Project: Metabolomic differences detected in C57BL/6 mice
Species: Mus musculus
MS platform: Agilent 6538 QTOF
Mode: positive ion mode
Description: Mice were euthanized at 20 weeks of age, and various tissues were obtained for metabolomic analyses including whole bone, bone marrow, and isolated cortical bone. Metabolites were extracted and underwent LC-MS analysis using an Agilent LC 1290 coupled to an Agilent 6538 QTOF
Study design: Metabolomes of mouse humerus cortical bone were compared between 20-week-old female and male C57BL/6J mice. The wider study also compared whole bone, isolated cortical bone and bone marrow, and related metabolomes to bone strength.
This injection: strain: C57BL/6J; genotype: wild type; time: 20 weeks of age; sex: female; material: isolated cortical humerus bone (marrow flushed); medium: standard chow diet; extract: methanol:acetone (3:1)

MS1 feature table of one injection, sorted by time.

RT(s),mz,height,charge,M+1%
492,366.876,1.1e3,-,-
493,161.101,1.8e3,-,-
493,206.880,1.2e3,-,-
494,178.889,2.2e3,-,-
494,216.913,1.0e3,-,-
494,113.105,1.0e3,-,-
496,220.880,3.8e3,-,-
496,226.152,2.2e3,-,-
496,292.875,1.9e3,-,-
496,200.852,1.4e3,-,-
496,228.891,1.3e3,-,-
497,513.279,4.4e3,3,60
497,134.887,3.7e3,-,-
497,220.875,3.2e3,-,-
497,297.164,1.1e3,-,-
497,285.276,1.1e3,-,-
497,129.929,1.0e3,-,-
497,191.938,1.0e3,-,-
499,299.892,1.5e3,-,-
499,266.880,1.5e3,-,-
499,186.898,1.3e3,-,-
500,139.104,3.1e3,-,-
500,104.954,1.9e3,-,-
500,324.886,1.8e3,-,-
500,213.139,1.0e3,-,-
501,202.887,1.3e3,-,-
501,429.235,1.1e3,-,-
503,134.891,3.6e3,-,-
504,120.964,6.1e3,-,-
505,141.957,5.2e3,-,-
507,193.923,3.0e3,-,-
507,161.977,2.4e3,-,-
507,157.891,1.4e3,-,-
507,526.633,1.4e3,-,-
507,285.271,1.3e3,-,-
507,191.856,1.2e3,-,-
507,206.885,1.2e3,-,-
508,527.951,3.3e3,3,109
508,132.063,1.6e3,-,-
509,217.103,4.9e3,-,-
509,197.891,2.5e3,-,-
509,241.877,1.8e3,-,-
509,254.866,1.2e3,-,-
509,135.098,1.2e3,-,-
509,353.263,1.0e3,-,-
511,172.856,2.2e3,-,-
511,198.121,1.4e3,-,-
512,151.126,1.6e3,-,-
512,133.072,1.3e3,-,-
512,161.106,1.1e3,-,-
512,176.136,1.0e3,-,-
514,215.119,2.1e3,-,-
514,253.850,1.0e3,-,-
515,200.857,1.3e3,-,-
515,132.928,1.1e3,-,-
515,283.874,1.1e3,-,-
516,144.923,1.9e3,-,-
516,437.183,1.7e3,-,-
516,150.933,1.2e3,-,-
518,542.627,2.7e3,3,104
518,540.975,1.6e3,-,-
518,226.158,1.2e3,-,-
518,239.234,1.1e3,-,-
518,238.997,1.1e3,-,-
519,116.947,2.2e3,-,-
519,130.155,1.9e3,-,-
520,115.956,5.3e3,-,-
520,220.880,2.8e3,-,-
520,282.902,1.6e3,-,-
522,177.955,1.6e3,-,-
522,154.899,1.2e3,-,-
523,123.962,6.1e3,-,-
523,120.964,5.2e3,-,-
523,110.941,4.9e3,-,-
524,217.097,4.1e3,-,-
524,353.256,1.1e3,-,-
524,135.102,1.1e3,-,-
527,557.299,3.9e3,3,57
527,198.121,1.4e3,-,-
529,555.650,1.4e3,-,-
529,259.108,1.1e3,-,-
530,151.117,1.4e3,-,-
533,115.975,5.7e3,-,-
533,437.190,1.6e3,-,-
533,168.887,1.2e3,-,-
533,218.874,1.2e3,-,-
533,253.850,1.1e3,-,-
533,129.929,1.0e3,-,-
533,139.984,1.0e3,-,-
534,120.964,5.0e3,-,-
534,104.954,1.8e3,-,-
534,197.886,1.7e3,-,-
534,198.125,1.6e3,-,-
534,144.927,1.3e3,-,-
534,195.924,1.1e3,-,-
535,120.968,5.5e3,-,-
535,143.995,4.3e3,-,-
535,305.154,1.6e3,-,-
535,256.255,1.0e3,-,-
537,139.104,3.0e3,-,-
537,305.148,2.1e3,-,-
538,571.976,3.6e3,3,69
538,216.918,1.1e3,-,-
538,218.869,1.0e3,-,-
539,108.957,5.5e3,-,-
539,126.961,5.3e3,-,-
541,194.932,1.6e3,-,-
541,154.899,1.2e3,-,-
541,298.875,1.2e3,-,-
542,141.953,5.2e3,-,-
542,193.928,3.1e3,-,-
542,222.895,1.1e3,-,-
544,193.923,3.0e3,-,-
544,198.121,1.3e3,-,-
545,116.102,1.5e3,-,-
545,106.062,1.4e3,-,-
546,175.915,4.0e3,-,-
546,104.951,1.8e3,-,-
546,109.073,1.2e3,-,-
546,107.070,1.0e3,-,-
546,176.141,1.0e3,-,-
548,586.649,2.9e3,-,-
548,220.880,2.7e3,-,-
548,241.882,1.6e3,-,-
548,206.885,1.5e3,-,-
548,586.986,1.5e3,-,-
548,254.866,1.1e3,-,-
549,128.140,1.3e3,-,-
550,115.956,5.0e3,-,-
550,128.960,2.6e3,-,-
550,116.970,1.7e3,-,-
552,353.263,1.5e3,-,-
552,324.886,1.4e3,-,-
553,104.104,4.2e3,-,-
553,158.959,1.9e3,-,-
554,258.107,1.6e3,-,-
556,172.856,1.9e3,-,-
556,295.188,1.7e3,-,-
556,186.898,1.1e3,-,-
557,120.968,5.2e3,-,-
557,601.329,2.8e3,3,66
557,213.886,2.3e3,-,-
559,116.106,1.6e3,-,-
559,282.902,1.5e3,-,-
559,278.886,1.1e3,-,-
561,134.891,4.0e3,-,-
561,243.936,1.5e3,-,-
563,120.964,5.0e3,-,-
563,237.869,1.4e3,-,-
563,129.929,1.2e3,-,-
564,140.919,1.4e3,-,-
564,437.183,1.2e3,-,-
565,137.106,5.3e3,-,-
565,191.938,1.2e3,-,-
565,167.152,1.0e3,-,-
567,616.001,1.9e3,3,159
567,172.861,1.8e3,-,-
567,250.174,1.2e3,-,-
567,353.256,1.2e3,-,-
567,218.103,1.1e3,-,-
568,134.887,2.9e3,-,-
568,158.946,2.0e3,-,-
568,319.219,1.2e3,-,-
568,273.891,1.1e3,-,-
569,126.961,5.8e3,-,-
569,437.190,1.4e3,-,-
569,157.891,1.0e3,-,-
571,111.943,5.1e3,-,-
572,282.897,1.4e3,-,-
572,297.164,1.0e3,-,-
574,107.965,5.6e3,-,-
575,283.874,1.0e3,-,-
576,193.923,3.0e3,-,-
576,630.675,1.8e3,-,-
576,132.899,1.7e3,-,-
576,381.291,1.3e3,-,-
576,154.899,1.1e3,-,-
578,262.129,1.4e3,-,-
579,324.886,1.3e3,-,-
579,117.957,1.2e3,-,-
580,140.915,2.1e3,-,-
580,172.856,1.5e3,-,-
582,178.884,1.9e3,-,-
582,151.126,1.2e3,-,-
583,115.975,4.3e3,-,-
583,161.977,1.9e3,-,-
583,116.106,1.1e3,-,-
584,107.947,4.9e3,-,-
584,140.915,2.1e3,-,-
584,144.923,1.6e3,-,-
584,157.891,1.2e3,-,-
586,120.968,4.4e3,-,-
587,489.759,2.0e3,-,-
587,643.703,1.5e3,-,-
587,190.846,1.4e3,-,-
587,146.077,1.2e3,-,-
588,116.970,1.5e3,-,-
588,285.276,1.5e3,-,-
588,226.158,1.1e3,-,-
588,138.965,1.0e3,-,-
